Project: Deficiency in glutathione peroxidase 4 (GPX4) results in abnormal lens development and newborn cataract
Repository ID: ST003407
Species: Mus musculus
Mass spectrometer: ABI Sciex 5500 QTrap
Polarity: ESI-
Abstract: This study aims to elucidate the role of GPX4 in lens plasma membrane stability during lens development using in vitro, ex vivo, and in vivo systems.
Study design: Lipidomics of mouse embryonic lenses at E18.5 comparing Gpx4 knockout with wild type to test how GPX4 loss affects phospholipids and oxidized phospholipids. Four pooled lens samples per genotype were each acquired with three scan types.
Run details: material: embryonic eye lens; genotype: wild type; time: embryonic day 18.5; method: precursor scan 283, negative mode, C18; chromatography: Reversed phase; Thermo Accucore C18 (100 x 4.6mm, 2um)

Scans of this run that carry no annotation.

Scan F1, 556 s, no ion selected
> MZ:406.4000 int:333
> MZ:420.5000 int:380
> MZ:425.6364 int:238
> MZ:489.0000 int:999
> MZ:529.4000 int:571

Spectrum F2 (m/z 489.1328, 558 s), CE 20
> MZ:283.0486 int:199
> MZ:304.9953 int:379
> MZ:316.9890 int:220
> MZ:320.9906 int:271
> MZ:323.0291 int:258
> MZ:341.0167 int:271
> MZ:344.9965 int:381
> MZ:359.1546 int:999
> MZ:362.9964 int:188
> MZ:364.9479 int:277
> MZ:368.9832 int:314
> MZ:380.9083 int:228
> MZ:388.9372 int:491
> MZ:408.9459 int:542
> MZ:427.1165 int:510
> MZ:428.9142 int:894
> MZ:448.9325 int:717
> MZ:468.9090 int:865

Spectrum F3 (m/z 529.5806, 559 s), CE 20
> MZ:154.9609 int:577
> MZ:305.9000 int:233
> MZ:307.0357 int:233
> MZ:307.8909 int:544
> MZ:312.9500 int:233
> MZ:345.2000 int:200
> MZ:365.9737 int:155
> MZ:383.9750 int:200
> MZ:384.9429 int:189
> MZ:385.9375 int:266
> MZ:410.4654 int:389
> MZ:465.2450 int:200
> MZ:467.1441 int:377
> MZ:469.9077 int:222
> MZ:483.1806 int:422
> MZ:483.8800 int:166
> MZ:489.9361 int:544
> MZ:509.9311 int:999

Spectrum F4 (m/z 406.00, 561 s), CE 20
> MZ:172.1553 int:313
> MZ:186.0922 int:530
> MZ:187.1429 int:200
> MZ:233.0514 int:300
> MZ:282.0093 int:369
> MZ:298.0659 int:308
> MZ:306.0065 int:417
> MZ:317.0218 int:452
> MZ:318.0121 int:873
> MZ:321.9660 int:265
> MZ:325.9861 int:569
> MZ:337.9549 int:295
> MZ:341.9958 int:269
> MZ:346.0026 int:930
> MZ:360.0209 int:669
> MZ:366.0089 int:999
> MZ:385.9304 int:908
> MZ:388.2237 int:452

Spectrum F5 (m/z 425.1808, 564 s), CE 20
> MZ:205.1843 int:647
> MZ:215.0000 int:203
> MZ:232.9636 int:174
> MZ:298.9893 int:227
> MZ:300.9774 int:333
> MZ:305.0021 int:256
> MZ:318.9875 int:309
> MZ:321.0187 int:439
> MZ:322.9231 int:256
> MZ:335.0063 int:154
> MZ:338.9268 int:251
> MZ:340.9472 int:150
> MZ:344.9949 int:429
> MZ:356.9958 int:159
> MZ:364.9500 int:391
> MZ:384.9264 int:999
> MZ:404.9493 int:950
> MZ:406.9821 int:154

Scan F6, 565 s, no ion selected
> MZ:409.4000 int:156
> MZ:421.0000 int:78
> MZ:463.1053 int:143
> MZ:495.5000 int:999
> MZ:516.0000 int:156
> MZ:535.8000 int:52
> MZ:689.3636 int:65

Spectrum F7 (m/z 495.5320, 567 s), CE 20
> MZ:218.9842 int:453
> MZ:306.9250 int:413
> MZ:311.0500 int:437
> MZ:312.0340 int:851
> MZ:330.9600 int:398
> MZ:332.0130 int:429
> MZ:367.9023 int:663
> MZ:374.9500 int:445
> MZ:375.9475 int:390
> MZ:391.9615 int:616
> MZ:415.9486 int:694
> MZ:433.3125 int:398
> MZ:435.9026 int:999
> MZ:449.3708 int:742
> MZ:455.8986 int:538
> MZ:474.9000 int:562
> MZ:475.8760 int:991
> MZ:477.8500 int:406

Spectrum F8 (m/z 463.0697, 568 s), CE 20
> MZ:283.2799 int:999
> MZ:298.9011 int:215
> MZ:299.1677 int:173
> MZ:315.0375 int:183
> MZ:316.9849 int:286
> MZ:319.0315 int:533
> MZ:331.1452 int:161
> MZ:335.0152 int:267
> MZ:338.9731 int:305
> MZ:342.9634 int:385
> MZ:356.9362 int:296
> MZ:358.9636 int:273
> MZ:362.9454 int:418
> MZ:378.9937 int:212
> MZ:382.9630 int:536
> MZ:402.9350 int:562
> MZ:422.9020 int:812
> MZ:442.9073 int:739

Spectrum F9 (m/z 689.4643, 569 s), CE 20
> MZ:316.9536 int:604
> MZ:317.0864 int:279
> MZ:354.9800 int:418
> MZ:386.9846 int:325
> MZ:394.8500 int:418
> MZ:404.0500 int:488
> MZ:405.7941 int:325
> MZ:473.2250 int:395
> MZ:474.1607 int:790
> MZ:486.9833 int:325
> MZ:488.9400 int:372
> MZ:528.8765 int:511
> MZ:529.8000 int:418
> MZ:532.8167 int:465
> MZ:565.9654 int:325
> MZ:608.8900 int:651
> MZ:649.8500 int:558
> MZ:669.9566 int:999

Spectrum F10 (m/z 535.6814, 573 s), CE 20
> MZ:312.3034 int:174
> MZ:313.2838 int:999
> MZ:341.9000 int:108
> MZ:348.0042 int:114
> MZ:349.9889 int:203
> MZ:369.9087 int:108
> MZ:370.9000 int:126
> MZ:391.9500 int:132
> MZ:407.8583 int:150
> MZ:410.0333 int:102
> MZ:415.9111 int:227
> MZ:429.8500 int:108
> MZ:435.9000 int:203
> MZ:455.9513 int:221
> MZ:456.2750 int:168
> MZ:475.9176 int:275
> MZ:495.9536 int:138
> MZ:515.9938 int:251

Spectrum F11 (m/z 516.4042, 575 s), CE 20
> MZ:328.9445 int:539
> MZ:350.9739 int:571
> MZ:351.9537 int:397
> MZ:352.9067 int:618
> MZ:366.9179 int:587
> MZ:372.9500 int:539
> MZ:388.9375 int:825
> MZ:390.9500 int:444
> MZ:392.9031 int:428
> MZ:396.9781 int:539
> MZ:416.9085 int:825
> MZ:432.9500 int:904
> MZ:436.8981 int:856
> MZ:456.9204 int:999
> MZ:475.9098 int:571
> MZ:495.8500 int:428
> MZ:496.8902 int:745
> MZ:498.8800 int:539

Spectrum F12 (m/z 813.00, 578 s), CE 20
> MZ:299.0056 int:999
> MZ:316.9456 int:888
> MZ:332.9769 int:555
> MZ:460.9455 int:740
> MZ:470.9679 int:574
> MZ:503.1800 int:722
> MZ:506.9022 int:574
> MZ:517.0052 int:518
> MZ:548.9750 int:869
> MZ:562.8567 int:574
> MZ:608.8452 int:703
> MZ:626.8920 int:574
> MZ:637.0250 int:555
> MZ:648.9000 int:629
> MZ:668.8549 int:944
> MZ:688.9738 int:666
> MZ:732.8677 int:685
> MZ:772.8536 int:906

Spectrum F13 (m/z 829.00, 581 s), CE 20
> MZ:304.9059 int:999
> MZ:420.7382 int:459
> MZ:422.8633 int:491
> MZ:435.0000 int:491
> MZ:452.9000 int:491
> MZ:498.9143 int:639
> MZ:554.9346 int:475
> MZ:564.9366 int:573
> MZ:566.9769 int:491
> MZ:580.8400 int:524
> MZ:584.9921 int:508
> MZ:599.0000 int:442
> MZ:604.8700 int:573
> MZ:624.8812 int:573
> MZ:664.8500 int:508
> MZ:688.8500 int:459
> MZ:748.8879 int:655
> MZ:808.8338 int:623

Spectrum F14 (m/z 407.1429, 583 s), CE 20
> MZ:221.1091 int:220
> MZ:225.0813 int:155
> MZ:242.9647 int:141
> MZ:279.0571 int:267
> MZ:292.9333 int:263
> MZ:298.9466 int:239
> MZ:300.9977 int:249
> MZ:302.9573 int:150
> MZ:307.0208 int:347
> MZ:319.0070 int:338
> MZ:323.0450 int:159
> MZ:326.9809 int:483
> MZ:339.0042 int:305
> MZ:342.9942 int:192
> MZ:346.9762 int:999
> MZ:366.9680 int:924
> MZ:386.9509 int:488
> MZ:387.2352 int:413

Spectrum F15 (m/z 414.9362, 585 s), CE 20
> MZ:222.9841 int:56
> MZ:244.9800 int:44
> MZ:250.9964 int:63
> MZ:271.0026 int:68
> MZ:290.9906 int:75
> MZ:306.9594 int:73
> MZ:308.9656 int:112
> MZ:310.9615 int:161
> MZ:315.0333 int:89
> MZ:327.0543 int:98
> MZ:330.9638 int:72
> MZ:334.9263 int:182
> MZ:346.9929 int:77
> MZ:350.9430 int:100
> MZ:354.9446 int:257
> MZ:374.9562 int:294
> MZ:394.9506 int:301
> MZ:414.9319 int:999

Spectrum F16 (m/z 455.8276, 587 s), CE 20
> MZ:239.0182 int:226
> MZ:291.9967 int:333
> MZ:302.9500 int:240
> MZ:310.1550 int:306
> MZ:311.9559 int:560
> MZ:315.9643 int:213
> MZ:323.9909 int:266
> MZ:332.0000 int:480
> MZ:335.9833 int:346
> MZ:347.9906 int:213
> MZ:349.9091 int:373
> MZ:355.9443 int:800
> MZ:372.0063 int:213
> MZ:375.9675 int:520
> MZ:391.8857 int:320
> MZ:395.9802 int:786
> MZ:415.9634 int:879
> MZ:435.9750 int:999

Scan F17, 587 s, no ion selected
> MZ:434.6000 int:749
> MZ:474.7500 int:999
> MZ:498.6000 int:749

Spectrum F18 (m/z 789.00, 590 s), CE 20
> MZ:314.9125 int:363
> MZ:335.1125 int:341
> MZ:410.9700 int:341
> MZ:444.8979 int:477
> MZ:450.8979 int:557
> MZ:464.9762 int:704
> MZ:476.9445 int:636
> MZ:524.9105 int:659
> MZ:544.8786 int:318
> MZ:584.8818 int:397
> MZ:604.9000 int:375
> MZ:608.9000 int:341
> MZ:702.4036 int:318
> MZ:708.7987 int:999
> MZ:724.8413 int:500
> MZ:728.9000 int:352
> MZ:748.8531 int:749
> MZ:768.7968 int:693

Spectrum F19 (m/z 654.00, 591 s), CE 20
> MZ:312.2732 int:999

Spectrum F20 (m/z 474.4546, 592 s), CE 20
> MZ:298.9453 int:201
> MZ:302.8842 int:188
> MZ:307.0526 int:329
> MZ:311.0607 int:221
> MZ:326.9600 int:261
> MZ:331.0023 int:536
> MZ:346.9647 int:509
> MZ:349.0115 int:342
> MZ:351.0219 int:509
> MZ:354.9333 int:570
> MZ:370.9539 int:268
> MZ:388.9346 int:235
> MZ:394.9200 int:751
> MZ:406.8808 int:261
> MZ:414.9113 int:798
> MZ:434.8745 int:898
> MZ:454.9250 int:999
> MZ:456.9420 int:302

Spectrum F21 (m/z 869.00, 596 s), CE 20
> MZ:304.9572 int:488
> MZ:319.0500 int:466
> MZ:340.9700 int:355
> MZ:356.9000 int:466
> MZ:362.8900 int:377
> MZ:365.0300 int:400
> MZ:368.9500 int:266
> MZ:398.8917 int:333
> MZ:450.8375 int:333
> MZ:467.0333 int:444
> MZ:469.9375 int:355
> MZ:496.9053 int:311
> MZ:584.8913 int:555
> MZ:646.8750 int:533
> MZ:665.0428 int:955
> MZ:688.9476 int:666
> MZ:708.9300 int:955
> MZ:742.8438 int:999

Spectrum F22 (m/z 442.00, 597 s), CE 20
> MZ:143.1000 int:200
> MZ:163.0458 int:500
> MZ:165.0682 int:999
> MZ:204.9600 int:600
> MZ:269.1500 int:228
> MZ:317.9481 int:728
> MZ:334.0428 int:228
> MZ:337.9550 int:557
> MZ:342.0000 int:799
> MZ:353.9500 int:228
> MZ:358.0000 int:300
> MZ:377.9500 int:214
> MZ:381.9569 int:542
> MZ:397.9154 int:200
> MZ:401.9300 int:371
> MZ:402.1500 int:257
> MZ:405.8250 int:257
> MZ:421.9521 int:928

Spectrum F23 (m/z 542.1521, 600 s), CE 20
> MZ:243.0292 int:709
> MZ:244.9804 int:854
> MZ:264.9667 int:999
> MZ:284.9500 int:435
> MZ:304.9431 int:661
> MZ:332.0402 int:661
> MZ:349.0400 int:532
> MZ:358.0033 int:564
> MZ:365.9769 int:451
> MZ:377.9391 int:645
> MZ:397.9936 int:500
> MZ:417.9460 int:725
> MZ:441.8808 int:725
> MZ:461.9562 int:500
> MZ:475.8182 int:500
> MZ:481.9059 int:854
> MZ:501.9463 int:903
> MZ:521.8900 int:854

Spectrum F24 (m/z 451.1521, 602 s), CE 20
> MZ:266.9714 int:258
> MZ:287.0625 int:242
> MZ:305.0286 int:219
> MZ:306.9912 int:999
> MZ:314.9583 int:265
> MZ:324.9609 int:250
> MZ:326.9568 int:527
> MZ:331.0059 int:230
> MZ:344.9193 int:285
> MZ:346.9757 int:539
> MZ:350.9595 int:343
> MZ:364.9088 int:203
> MZ:366.9688 int:246
> MZ:370.9713 int:566
> MZ:390.9159 int:753
> MZ:405.2475 int:500
> MZ:410.9478 int:464
> MZ:430.8946 int:698

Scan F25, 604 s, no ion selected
> MZ:410.8824 int:999
> MZ:559.8947 int:500

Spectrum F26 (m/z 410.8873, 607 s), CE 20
> MZ:227.0641 int:131
> MZ:238.9632 int:118
> MZ:242.9640 int:133
> MZ:246.9926 int:105
> MZ:264.9589 int:118
> MZ:266.9958 int:329
> MZ:287.0096 int:103
> MZ:303.0207 int:205
> MZ:305.0017 int:135
> MZ:306.9863 int:384
> MZ:311.0063 int:266
> MZ:322.9777 int:286
> MZ:327.0033 int:264
> MZ:330.9899 int:454
> MZ:342.9513 int:159
> MZ:350.9814 int:792
> MZ:370.9419 int:637
> MZ:390.9461 int:999

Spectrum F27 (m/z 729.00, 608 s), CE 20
> MZ:308.9719 int:426
> MZ:374.9500 int:720
> MZ:377.0300 int:459
> MZ:388.9562 int:442
> MZ:436.9450 int:753
> MZ:446.9438 int:442
> MZ:476.9000 int:590
> MZ:524.9050 int:704
> MZ:529.0000 int:540
> MZ:544.8677 int:442
> MZ:545.4000 int:540
> MZ:564.9794 int:999
> MZ:588.8326 int:524
> MZ:628.8250 int:982
> MZ:648.9031 int:540
> MZ:668.8816 int:524
> MZ:688.8000 int:999
> MZ:710.9000 int:491

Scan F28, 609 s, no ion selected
> MZ:455.2857 int:500
> MZ:540.1250 int:999

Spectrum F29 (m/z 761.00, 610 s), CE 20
> MZ:317.0688 int:412
> MZ:402.9000 int:487
> MZ:428.9386 int:512
> MZ:448.9305 int:550
> MZ:476.9088 int:437
> MZ:488.9140 int:550
> MZ:496.9432 int:437
> MZ:528.9000 int:425
> MZ:536.8917 int:487
> MZ:556.9457 int:612
> MZ:574.8500 int:450
> MZ:576.9560 int:550
> MZ:596.8547 int:937
> MZ:600.9327 int:737
> MZ:660.8954 int:475
> MZ:700.8745 int:674
> MZ:720.8804 int:562
> MZ:740.8472 int:999

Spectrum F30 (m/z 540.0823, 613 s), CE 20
> MZ:308.0052 int:239
> MZ:324.0043 int:227
> MZ:325.1452 int:520
> MZ:331.9662 int:269
> MZ:352.0525 int:317
> MZ:354.0300 int:467
> MZ:366.9500 int:263
> MZ:373.9692 int:377
> MZ:375.9719 int:323
> MZ:379.9931 int:359
> MZ:396.0141 int:592
> MZ:435.9983 int:287
> MZ:439.9218 int:676
> MZ:456.7250 int:377
> MZ:459.9860 int:742
> MZ:479.8714 int:999
> MZ:499.8923 int:843
> MZ:519.8949 int:449

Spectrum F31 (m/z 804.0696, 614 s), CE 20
> MZ:410.0000 int:399
> MZ:424.0500 int:399
> MZ:446.9227 int:377
> MZ:480.0945 int:377
> MZ:480.5091 int:621
> MZ:485.0000 int:466
> MZ:495.9531 int:355
> MZ:506.2286 int:577
> MZ:555.9682 int:399
> MZ:559.8464 int:621
> MZ:575.9889 int:577
> MZ:623.9531 int:866
> MZ:657.9333 int:399
> MZ:703.9400 int:999
> MZ:723.9357 int:533
> MZ:743.7933 int:377
> MZ:744.4441 int:888
> MZ:763.8280 int:866

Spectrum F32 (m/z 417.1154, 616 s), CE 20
> MZ:117.0540 int:118
> MZ:189.0900 int:114
> MZ:248.9538 int:108
> MZ:268.9980 int:128
> MZ:272.9618 int:208
> MZ:300.9449 int:114
> MZ:309.0000 int:163
> MZ:312.9467 int:274
> MZ:316.9184 int:285
> MZ:329.1600 int:125
> MZ:331.0111 int:215
> MZ:333.0477 int:167
> MZ:336.9536 int:326
> MZ:339.0154 int:132
> MZ:351.0643 int:125
> MZ:356.9567 int:999
> MZ:376.9421 int:590
> MZ:396.9783 int:573

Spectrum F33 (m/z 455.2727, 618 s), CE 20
> MZ:291.0171 int:582
> MZ:304.9822 int:226
> MZ:306.9537 int:180
> MZ:309.0111 int:263
> MZ:310.9714 int:963
> MZ:326.9750 int:371
> MZ:330.9708 int:999
> MZ:334.9435 int:221
> MZ:346.9941 int:221
> MZ:350.9847 int:417
> MZ:353.0143 int:355
> MZ:354.9813 int:746
> MZ:374.9681 int:597
> MZ:386.8700 int:226
> MZ:394.9361 int:690
> MZ:409.2232 int:654
> MZ:414.8943 int:880
> MZ:434.9139 int:901

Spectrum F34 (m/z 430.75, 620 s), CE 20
> MZ:266.9891 int:384
> MZ:303.0265 int:214
> MZ:305.0426 int:302
> MZ:306.9652 int:511
> MZ:323.0050 int:263
> MZ:325.1864 int:231
> MZ:326.9640 int:626
> MZ:329.1000 int:214
> MZ:330.9769 int:845
> MZ:332.9372 int:220
> MZ:342.9750 int:275
> MZ:344.9667 int:198
> MZ:346.9714 int:247
> MZ:350.9539 int:631
> MZ:362.9643 int:231
> MZ:370.9310 int:999
> MZ:390.9053 int:994
> MZ:410.9225 int:912

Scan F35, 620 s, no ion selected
> MZ:446.2857 int:500
> MZ:479.4000 int:999
> MZ:520.2000 int:666
> MZ:762.7143 int:500

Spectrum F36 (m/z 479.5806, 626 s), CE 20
> MZ:296.0000 int:83
> MZ:311.0500 int:91
> MZ:314.9872 int:125
> MZ:336.0333 int:291
> MZ:353.9740 int:106
> MZ:357.9667 int:110
> MZ:369.9895 int:79
> MZ:380.0450 int:91
> MZ:387.2859 int:163
> MZ:395.9719 int:98
> MZ:400.0132 int:212
> MZ:405.2391 int:999
> MZ:415.9208 int:102
> MZ:419.9000 int:314
> MZ:433.1500 int:106
> MZ:439.9516 int:208
> MZ:459.9343 int:310
> MZ:461.8667 int:98

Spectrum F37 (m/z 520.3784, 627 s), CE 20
> MZ:320.9400 int:525
> MZ:335.9534 int:772
> MZ:347.0380 int:577
> MZ:354.9389 int:453
> MZ:356.9060 int:587
> MZ:375.9000 int:463
> MZ:376.9227 int:391
> MZ:412.9000 int:422
> MZ:420.9579 int:340
> MZ:434.8625 int:381
> MZ:435.9500 int:371
> MZ:439.9500 int:535
> MZ:456.8800 int:876
> MZ:459.9608 int:360
> MZ:460.9399 int:999
> MZ:474.1961 int:690
> MZ:479.8979 int:360
> MZ:500.8935 int:515

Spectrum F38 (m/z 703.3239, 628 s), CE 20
> MZ:312.9833 int:477
> MZ:313.2500 int:626
> MZ:379.0197 int:492
> MZ:390.9477 int:954
> MZ:432.9000 int:596
> MZ:438.8833 int:536
> MZ:476.9077 int:581
> MZ:478.8750 int:596
> MZ:498.9829 int:551
> MZ:516.9460 int:477
> MZ:518.8861 int:477
> MZ:562.8770 int:596
> MZ:565.0250 int:447
> MZ:582.8961 int:686
> MZ:622.8743 int:999
> MZ:642.8982 int:894
> MZ:662.8282 int:656
> MZ:683.0071 int:850

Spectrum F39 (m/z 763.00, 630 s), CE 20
> MZ:322.9423 int:430
> MZ:350.9976 int:638
> MZ:368.9842 int:388
> MZ:374.9357 int:458
> MZ:391.0727 int:624
> MZ:410.8679 int:444
> MZ:488.8500 int:416
> MZ:495.0192 int:486
> MZ:498.8895 int:666
> MZ:518.8521 int:472
> MZ:534.9080 int:430
> MZ:542.9250 int:444
> MZ:558.8750 int:999
> MZ:598.8895 int:597
> MZ:614.9000 int:416
> MZ:636.8875 int:500
> MZ:642.9111 int:569
> MZ:742.8790 int:860

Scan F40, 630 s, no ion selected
> MZ:680.2222 int:407
> MZ:738.0000 int:999

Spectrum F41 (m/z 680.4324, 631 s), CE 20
> MZ:321.0500 int:550
> MZ:385.0625 int:754
> MZ:427.8500 int:428
> MZ:431.0893 int:428
> MZ:436.8757 int:530
> MZ:446.9800 int:938
> MZ:472.9200 int:408
> MZ:496.9000 int:612
> MZ:516.9429 int:632
> MZ:530.7750 int:489
> MZ:532.0029 int:530
> MZ:532.8700 int:571
> MZ:536.8923 int:999
> MZ:540.8235 int:632
> MZ:620.9000 int:979
> MZ:640.9361 int:795
> MZ:659.8550 int:550
> MZ:660.8518 int:877

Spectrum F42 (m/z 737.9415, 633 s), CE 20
> MZ:318.9269 int:604
> MZ:338.0361 int:416
> MZ:382.9955 int:458
> MZ:393.9667 int:479
> MZ:400.9000 int:832
> MZ:440.9047 int:999
> MZ:446.0375 int:958
> MZ:457.0000 int:562
> MZ:465.9567 int:541
> MZ:488.0000 int:437
> MZ:513.8816 int:729
> MZ:517.9500 int:479
> MZ:537.9958 int:520
> MZ:577.9143 int:583
> MZ:597.8250 int:978
> MZ:673.9250 int:854
> MZ:677.8900 int:583
> MZ:717.8962 int:666

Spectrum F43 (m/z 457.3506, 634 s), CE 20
> MZ:300.9611 int:191
> MZ:305.0371 int:156
> MZ:309.0030 int:269
> MZ:312.9668 int:469
> MZ:328.9380 int:358
> MZ:330.9774 int:256
> MZ:332.9943 int:469
> MZ:336.9897 int:267
> MZ:348.9906 int:221
> MZ:350.9480 int:291
> MZ:353.0000 int:334
> MZ:355.0087 int:167
> MZ:356.9956 int:348
> MZ:376.9522 int:687
> MZ:396.9379 int:800
> MZ:411.2620 int:164
> MZ:416.9351 int:999
> MZ:436.9320 int:784

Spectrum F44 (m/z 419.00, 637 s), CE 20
> MZ:172.1210 int:436
> MZ:200.1515 int:478
> MZ:228.9984 int:134
> MZ:254.9750 int:160
> MZ:294.9591 int:294
> MZ:298.9864 int:189
> MZ:307.0372 int:138
> MZ:314.9855 int:910
> MZ:316.9887 int:140
> MZ:318.9933 int:641
> MZ:330.9647 int:205
> MZ:332.9729 int:309
> MZ:334.9203 int:329
> MZ:339.0059 int:532
> MZ:350.9263 int:220
> MZ:358.9563 int:988
> MZ:378.9289 int:979
> MZ:398.9492 int:999

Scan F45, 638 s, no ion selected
> MZ:441.7500 int:833
> MZ:482.0000 int:999
> MZ:493.4000 int:333
> MZ:552.7143 int:333
> MZ:701.2857 int:166

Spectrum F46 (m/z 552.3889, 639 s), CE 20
> MZ:304.9840 int:350
> MZ:328.0000 int:561
> MZ:339.1500 int:368
> MZ:341.0929 int:263
> MZ:344.0300 int:263
> MZ:351.9556 int:263
> MZ:357.8000 int:579
> MZ:368.9059 int:245
> MZ:378.8531 int:421
> MZ:388.9750 int:333
> MZ:407.9682 int:421
> MZ:412.9667 int:280
> MZ:447.0000 int:315
> MZ:472.9765 int:421
> MZ:489.0250 int:736
> MZ:492.8839 int:999
> MZ:532.9052 int:719
> MZ:534.9792 int:280

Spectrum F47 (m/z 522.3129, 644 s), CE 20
> MZ:298.0431 int:471
> MZ:318.0000 int:365
> MZ:321.9478 int:365
> MZ:339.0357 int:357
> MZ:357.9710 int:349
> MZ:362.0048 int:406
> MZ:374.7564 int:528
> MZ:378.9500 int:820
> MZ:381.9000 int:341
> MZ:398.9602 int:634
> MZ:436.8172 int:406
> MZ:441.9350 int:349
> MZ:461.9274 int:560
> MZ:476.2500 int:390
> MZ:481.9469 int:374
> MZ:482.8987 int:625
> MZ:501.8983 int:999
> MZ:502.9593 int:357

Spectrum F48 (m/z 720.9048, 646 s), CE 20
> MZ:351.0186 int:443
> MZ:402.9625 int:466
> MZ:428.9793 int:406
> MZ:448.8821 int:458
> MZ:476.9625 int:496
> MZ:484.9500 int:541
> MZ:492.9087 int:428
> MZ:496.9462 int:443
> MZ:516.9033 int:451
> MZ:534.9175 int:413
> MZ:552.9173 int:631
> MZ:556.9047 int:736
> MZ:580.8800 int:736
> MZ:600.8609 int:413
> MZ:640.8927 int:661
> MZ:660.9197 int:646
> MZ:680.8428 int:428
> MZ:700.8716 int:999

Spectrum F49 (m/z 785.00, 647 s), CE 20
> MZ:326.9966 int:491
> MZ:426.9409 int:549
> MZ:432.9350 int:458
> MZ:442.8880 int:641
> MZ:446.9556 int:608
> MZ:480.9880 int:525
> MZ:540.8892 int:999
> MZ:580.8412 int:508
> MZ:600.8726 int:791
> MZ:616.9220 int:824
> MZ:620.9441 int:549
> MZ:640.9014 int:832
> MZ:644.8605 int:574
> MZ:660.9929 int:899
> MZ:696.8853 int:474
> MZ:724.8885 int:616
> MZ:744.8288 int:625
> MZ:764.8684 int:990

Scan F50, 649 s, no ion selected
> MZ:665.2857 int:999
> MZ:679.5652 int:523
> MZ:701.7143 int:714

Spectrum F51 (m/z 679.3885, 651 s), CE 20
> MZ:221.2077 int:356
> MZ:283.2105 int:379
> MZ:351.0500 int:318
> MZ:394.9643 int:371
> MZ:404.9105 int:363
> MZ:412.9000 int:318
> MZ:414.9073 int:356
> MZ:474.9143 int:999
> MZ:494.8523 int:371
> MZ:534.8848 int:356
> MZ:538.8595 int:454
> MZ:554.9375 int:280
> MZ:558.9692 int:741
> MZ:578.8633 int:303
> MZ:598.9172 int:620
> MZ:622.2900 int:340
> MZ:640.7625 int:394
> MZ:658.8718 int:620

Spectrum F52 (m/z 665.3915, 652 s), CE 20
> MZ:283.2401 int:961
> MZ:316.9000 int:481
> MZ:349.0786 int:245
> MZ:356.9625 int:226
> MZ:369.2062 int:226
> MZ:400.9380 int:198
> MZ:410.9000 int:226
> MZ:415.0029 int:254
> MZ:416.9233 int:217
> MZ:420.9250 int:283
> MZ:440.9265 int:999
> MZ:460.9577 int:415
> MZ:480.8898 int:537
> MZ:498.9333 int:292
> MZ:500.9133 int:292
> MZ:516.9357 int:207
> MZ:584.8500 int:302
> MZ:644.9923 int:292

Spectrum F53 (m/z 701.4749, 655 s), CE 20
> MZ:310.9743 int:152
> MZ:312.2857 int:999
> MZ:320.1000 int:145
> MZ:340.9658 int:160
> MZ:342.9438 int:293
> MZ:361.0500 int:134
> MZ:377.0063 int:208
> MZ:384.9352 int:152
> MZ:419.0364 int:316
> MZ:430.9389 int:141
> MZ:453.0045 int:156
> MZ:496.9441 int:156
> MZ:528.9615 int:134
> MZ:557.9667 int:197
> MZ:640.9476 int:145
> MZ:641.8443 int:320
> MZ:680.8325 int:286
> MZ:681.8608 int:156

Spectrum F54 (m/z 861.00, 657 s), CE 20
> MZ:316.9724 int:840
> MZ:502.9148 int:636
> MZ:506.9792 int:829
> MZ:534.9355 int:636
> MZ:548.8738 int:602
> MZ:570.9893 int:568
> MZ:596.8788 int:999
> MZ:612.9670 int:806
> MZ:616.8694 int:658
> MZ:620.9400 int:613
> MZ:656.8873 int:760
> MZ:676.8528 int:817
> MZ:678.9047 int:568
> MZ:716.9518 int:738
> MZ:740.9040 int:829
> MZ:760.9242 int:727
> MZ:800.8000 int:885
> MZ:840.8797 int:897

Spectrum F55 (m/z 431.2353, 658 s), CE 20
> MZ:112.9667 int:172
> MZ:260.9917 int:123
> MZ:263.0250 int:110
> MZ:302.9625 int:132
> MZ:306.9719 int:664
> MZ:310.9833 int:123
> MZ:323.0049 int:246
> MZ:324.9560 int:194
> MZ:327.0576 int:326
> MZ:330.9750 int:189
> MZ:331.2023 int:308
> MZ:342.9804 int:370
> MZ:347.0591 int:321
> MZ:350.9553 int:273
> MZ:370.9469 int:810
> MZ:390.9447 int:999
> MZ:410.9082 int:735
> MZ:412.7731 int:132

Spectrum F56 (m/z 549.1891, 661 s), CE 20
> MZ:324.9954 int:324
> MZ:335.0071 int:377
> MZ:340.9921 int:306
> MZ:344.9708 int:426
> MZ:352.9750 int:311
> MZ:364.9572 int:537
> MZ:382.9856 int:377
> MZ:384.9594 int:604
> MZ:404.9250 int:431
> MZ:408.9553 int:364
> MZ:424.9306 int:471
> MZ:428.8941 int:360
> MZ:442.9806 int:311
> MZ:448.8989 int:386
> MZ:468.9018 int:559
> MZ:488.8869 int:999
> MZ:508.9107 int:928
> MZ:528.9036 int:874

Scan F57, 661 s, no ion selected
> MZ:412.6923 int:999
> MZ:497.0000 int:375
> MZ:538.3077 int:437
> MZ:719.5000 int:749

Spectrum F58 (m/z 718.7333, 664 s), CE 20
> MZ:377.9200 int:443
> MZ:410.9900 int:538
> MZ:463.0386 int:564
> MZ:466.9464 int:443
> MZ:474.9572 int:573
> MZ:492.8925 int:400
> MZ:494.9554 int:460
> MZ:515.0387 int:556
> MZ:534.8879 int:738
> MZ:553.0448 int:625
> MZ:554.9062 int:677
> MZ:572.9368 int:616
> MZ:578.9022 int:400
> MZ:618.8969 int:564
> MZ:638.8500 int:425
> MZ:658.8523 int:625
> MZ:678.8472 int:556
> MZ:698.8880 int:999

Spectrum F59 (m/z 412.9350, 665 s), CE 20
> MZ:113.0538 int:87
> MZ:249.0217 int:134
> MZ:269.0371 int:142
> MZ:288.9563 int:202
> MZ:304.9797 int:149
> MZ:307.0318 int:217
> MZ:309.0000 int:244
> MZ:312.9962 int:341
> MZ:316.9892 int:198
> MZ:327.0163 int:116
> MZ:328.9673 int:128
> MZ:333.0157 int:520
> MZ:344.9846 int:173
> MZ:348.9833 int:87
> MZ:352.9467 int:700
> MZ:372.9473 int:873
> MZ:392.9441 int:999
> MZ:394.8537 int:295

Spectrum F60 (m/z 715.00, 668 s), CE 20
> MZ:383.1053 int:360
> MZ:426.9413 int:418
> MZ:430.9892 int:569
> MZ:441.0500 int:407
> MZ:450.9103 int:766
> MZ:467.0471 int:349
> MZ:470.9054 int:523
> MZ:482.9000 int:383
> MZ:490.9052 int:929
> MZ:494.9417 int:372
> MZ:510.8911 int:999
> MZ:530.9431 int:766
> MZ:546.8674 int:302
> MZ:550.9157 int:883
> MZ:594.9020 int:569
> MZ:654.8854 int:604
> MZ:674.8608 int:871
> MZ:694.9089 int:592
